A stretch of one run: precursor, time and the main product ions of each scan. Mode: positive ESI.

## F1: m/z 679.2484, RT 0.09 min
337.1055 53
338.1072 12
365.1366 100
366.1412 27
367.1424 4

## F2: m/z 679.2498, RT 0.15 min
337.1042 54
338.1112 11
339.1129 3
365.1366 100
366.1370 24
367.1441 2

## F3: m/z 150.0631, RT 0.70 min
77.0402 17
95.0501 20
105.0105 4
105.0354 100
106.0360 8

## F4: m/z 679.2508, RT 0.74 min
337.1049 52
338.1097 13
365.1358 100
366.1409 23
367.1449 2

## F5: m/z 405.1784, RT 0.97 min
105.0356 11
149.0589 5
159.0302 6
181.0502 6
199.0633 32
217.0749 100
218.0740 6
227.0646 5
235.0862 37
236.0883 7
245.0689 71
246.0715 11
247.0762 5
249.0717 6
263.0790 43

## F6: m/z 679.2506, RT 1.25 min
337.1050 53
338.1081 11
365.1355 100
366.1376 23
367.1424 3

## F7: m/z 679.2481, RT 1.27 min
337.1032 47
338.1093 9
365.0786 2
365.1353 100
366.1378 25
367.1435 3

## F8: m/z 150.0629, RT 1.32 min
77.0394 19
95.0492 32
96.0524 5
105.0362 100
106.0403 6

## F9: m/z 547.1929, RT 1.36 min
233.0785 15
337.1044 100
338.1075 16
339.1086 2
365.1336 3

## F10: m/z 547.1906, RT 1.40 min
233.0777 12
234.0813 3
337.1039 100
338.1092 21
339.1095 2

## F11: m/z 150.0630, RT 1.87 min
77.0397 8
95.0497 28
105.0342 100
106.0384 11
122.0172 4

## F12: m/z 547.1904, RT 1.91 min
233.0776 12
337.0428 2
337.1033 100
338.1071 20
339.1067 3

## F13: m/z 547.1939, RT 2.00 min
233.0764 14
337.1038 100
338.1083 23
339.1083 3

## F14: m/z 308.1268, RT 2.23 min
94.0661 3
106.0646 3
141.0683 3
145.0644 3
159.0807 3
169.0650 4
173.0609 5
187.0740 5
197.0592 14
215.0693 100
216.0725 13
308.1269 58

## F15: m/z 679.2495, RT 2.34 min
337.1038 71
338.1046 10
365.1347 100
366.1402 21
367.1394 3

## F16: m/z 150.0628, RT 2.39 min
77.0258 4
77.0398 22
95.0495 30
105.0343 100
106.0404 6

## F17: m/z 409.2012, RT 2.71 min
156.0111 4
391.1926 100
392.1952 20
407.1894 15

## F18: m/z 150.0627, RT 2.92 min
77.0393 12
95.0494 25
105.0345 100
106.0382 7
150.0619 5

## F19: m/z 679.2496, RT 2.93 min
337.1034 48
338.1067 10
365.0521 2
365.1349 100
366.1361 28
367.1408 2
369.1315 3

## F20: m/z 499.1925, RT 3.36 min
151.0320 3
158.9960 3
181.0488 19
182.0503 3
215.0182 3
253.1197 3
261.1031 3
267.0894 12
267.1585 9
268.1583 3
279.1378 6
291.1228 3
337.1032 6
497.1677 3
499.1936 100

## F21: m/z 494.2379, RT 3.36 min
107.0516 13
127.0395 5
131.0502 10
132.0567 7
133.0667 35
147.0745 5
149.0594 11
177.0917 10
181.0496 34
191.1045 10
211.0758 34
225.0893 9
237.0923 22
253.1092 11
255.0932 6
267.0935 12
267.1563 59
268.1566 9
279.1368 100
280.1374 24
281.1537 6
297.1469 34
298.1503 13
337.1046 6
371.1216 5

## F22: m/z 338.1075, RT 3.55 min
105.0338 25
133.0882 24
247.0906 24
295.0909 29
338.1064 100

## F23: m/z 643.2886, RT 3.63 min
199.0750 2
211.0749 100
212.0786 16
223.0755 3
225.0909 12
237.0904 5
251.1062 12
252.1096 2
253.0856 39
254.0892 7
261.1270 4
267.1012 4
269.1166 15
270.1198 3
275.1061 11
276.1092 2
279.1375 20
280.1424 4
293.1169 20
294.1215 4
297.1481 8
311.1275 86
312.1310 17
313.1318 2
329.1385 6

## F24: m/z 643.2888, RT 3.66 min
211.0753 100
212.0781 16
223.0734 3
225.0911 10
237.0899 5
251.1059 13
253.0855 36
254.0886 6
261.1272 5
267.1014 5
269.1175 16
270.1196 2
275.1068 17
276.1099 2
279.1379 25
280.1412 5
293.1163 23
294.1200 6
297.1469 8
298.1511 2
311.1273 84
312.1307 17
313.1318 2
329.1367 6

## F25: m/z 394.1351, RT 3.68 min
105.0341 61
106.0357 5
145.0183 4
149.0609 21
152.0297 6
160.9894 4
163.0271 14
173.0360 21
179.0016 9
181.0376 10
182.0405 7
193.0533 10
197.0124 18
202.0571 6
207.0546 12
211.0737 11
215.0227 44
216.0266 4
225.0652 9
230.0699 100
231.0749 4
249.0426 6
260.0690 31
261.0729 3
267.0537 29
268.0578 5
283.0265 7
285.0648 43
286.0695 8
298.0938 5
325.0719 5
327.0500 6
355.1061 19
367.0858 4
371.0783 6
389.0881 9

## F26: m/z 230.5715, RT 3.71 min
77.0405 4
95.0500 7
105.0343 100
106.0374 8
119.0032 2
149.0595 67
150.0627 10
160.9911 8
163.0284 4
179.0012 18
181.0386 3
197.0120 34
198.0139 2
215.0219 51
216.0260 4

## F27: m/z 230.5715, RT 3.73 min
77.0398 5
95.0499 12
105.0345 100
106.0381 11
149.0598 62
150.0627 9
160.9914 8
163.0278 3
179.0016 20
181.0385 3
197.0120 34
198.0168 3
215.0224 52
216.0265 4

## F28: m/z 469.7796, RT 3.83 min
87.0476 15
89.0612 48
90.0622 11
102.0684 7
105.0350 11
121.0277 36
131.0676 8
133.0857 100
139.0411 8
144.0783 23
149.0628 10
153.0547 9
163.0745 10
166.0890 9
177.1101 47
185.0789 15
209.0728 8
215.0234 8
221.1345 7
233.0796 22
240.1159 17
249.1152 9
251.0775 8
261.1095 47
262.1151 13
263.1116 8
265.0751 13
267.0552 11
285.0642 8
321.1444 8
337.1050 10
447.2325 21
467.2580 40
468.2680 16

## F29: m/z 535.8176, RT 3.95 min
89.0608 48
90.0643 10
111.0778 7
124.0797 10
131.0710 7
133.0869 100
134.0891 6
144.0773 31
146.0972 6
155.0986 10
166.0924 19
177.1134 42
188.1009 5
211.1668 12
218.0985 5
221.1378 16
265.1103 6
277.1030 8
283.1775 9
285.0533 5
325.1263 20
337.1036 13
477.2465 12
479.2393 8
523.2750 6
533.2943 5

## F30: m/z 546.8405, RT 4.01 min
89.0611 2
133.0864 6
233.0786 14
337.1048 100
338.1069 15
339.1099 3

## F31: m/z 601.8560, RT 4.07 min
87.0465 8
89.0594 45
102.0681 10
124.0816 11
133.0858 100
134.0882 15
144.0794 28
146.0944 7
155.1005 12
166.0897 22
168.1053 8
177.1129 46
181.0474 8
188.1039 23
199.1186 6
210.1208 8
221.1382 18
283.1746 8
285.0636 6
337.1059 13
365.1363 16
371.0781 8
389.0383 7
407.0549 34
408.0589 10
409.0565 7
523.2719 8

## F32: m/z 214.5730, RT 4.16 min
106.0375 7
134.0228 4
138.0319 3
143.0273 18
147.0378 4
152.0314 100
153.0354 3
154.0336 3
161.0358 18
163.0442 3
165.0396 14
165.0711 5
172.0469 6
173.0539 3
181.0608 4
183.0832 3
185.0527 4
194.0718 5
199.0693 3
207.0814 3
211.0752 5

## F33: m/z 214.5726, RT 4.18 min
105.0331 7
106.0371 8
107.0519 3
134.0209 4
143.0262 16
150.0658 6
152.0302 100
154.0384 3
155.0857 3
156.0322 5
161.0368 34
165.0411 18
165.0706 7
172.0485 9
174.0451 5
181.0541 5
194.0701 5
211.0791 3

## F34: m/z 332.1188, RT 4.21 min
105.0349 21
107.0504 9
133.0646 5
149.0599 100
150.0627 9
152.0314 3
165.0386 3
211.0749 17
212.0764 3
237.0906 7
249.0920 3
253.0839 5
259.1119 3
262.0989 2
274.0758 3
277.1214 8
311.0612 4
325.0761 3

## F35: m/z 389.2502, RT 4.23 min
276.0762 3
285.0667 3
387.2343 14
389.2513 100

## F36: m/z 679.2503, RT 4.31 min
335.1833 5
337.1048 44
338.1093 10
339.1122 2
351.2122 2
363.1899 4
365.1363 100
366.1394 16
367.1427 6
677.2435 3

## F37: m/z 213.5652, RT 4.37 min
77.0392 5
95.0464 6
105.0340 54
106.0394 9
134.0213 9
135.1171 4
137.0247 4
143.0258 10
149.0611 30
150.0640 12
152.0315 100
153.0367 6
153.0702 11
161.0372 19
165.0409 5
165.0690 8
168.0384 4
168.0588 5
169.0591 4
181.0631 5
183.0816 5
184.0459 19
211.0760 7

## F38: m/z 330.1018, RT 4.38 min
105.0339 32
125.0564 2
143.0255 3
149.0599 100
149.0949 3
150.0632 8
152.0303 9
155.0849 6
161.0356 2
165.0706 3
181.0640 3
183.0805 8
184.0459 6
193.0528 4
195.0849 3
209.1190 8
211.0756 82
212.0800 16
225.0921 4
227.0739 2
233.0952 2
237.0898 3
240.0587 3
269.0490 3
275.1052 3
280.0740 8
285.0420 3
287.0606 12
288.0654 3
293.1143 3
297.0432 11
300.0279 2
305.0710 4
315.0535 13
316.0587 3
330.1001 6

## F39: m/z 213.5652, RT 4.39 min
77.0397 11
95.0504 13
105.0356 100
106.0378 21
138.0329 6
143.0244 29
149.0597 51
150.0623 12
152.0319 89
161.0347 15
173.0352 6
175.0404 6
181.0625 9
183.0204 5
183.0837 9
184.0461 12

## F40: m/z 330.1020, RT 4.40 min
105.0341 25
149.0235 3
149.0597 100
150.0634 6
152.0288 4
183.0808 2
209.1141 2
211.0766 19
212.0771 4
287.0550 2
297.0384 3
315.0572 4

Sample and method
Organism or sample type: Homo sapiens
Acquired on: maXis
Preparation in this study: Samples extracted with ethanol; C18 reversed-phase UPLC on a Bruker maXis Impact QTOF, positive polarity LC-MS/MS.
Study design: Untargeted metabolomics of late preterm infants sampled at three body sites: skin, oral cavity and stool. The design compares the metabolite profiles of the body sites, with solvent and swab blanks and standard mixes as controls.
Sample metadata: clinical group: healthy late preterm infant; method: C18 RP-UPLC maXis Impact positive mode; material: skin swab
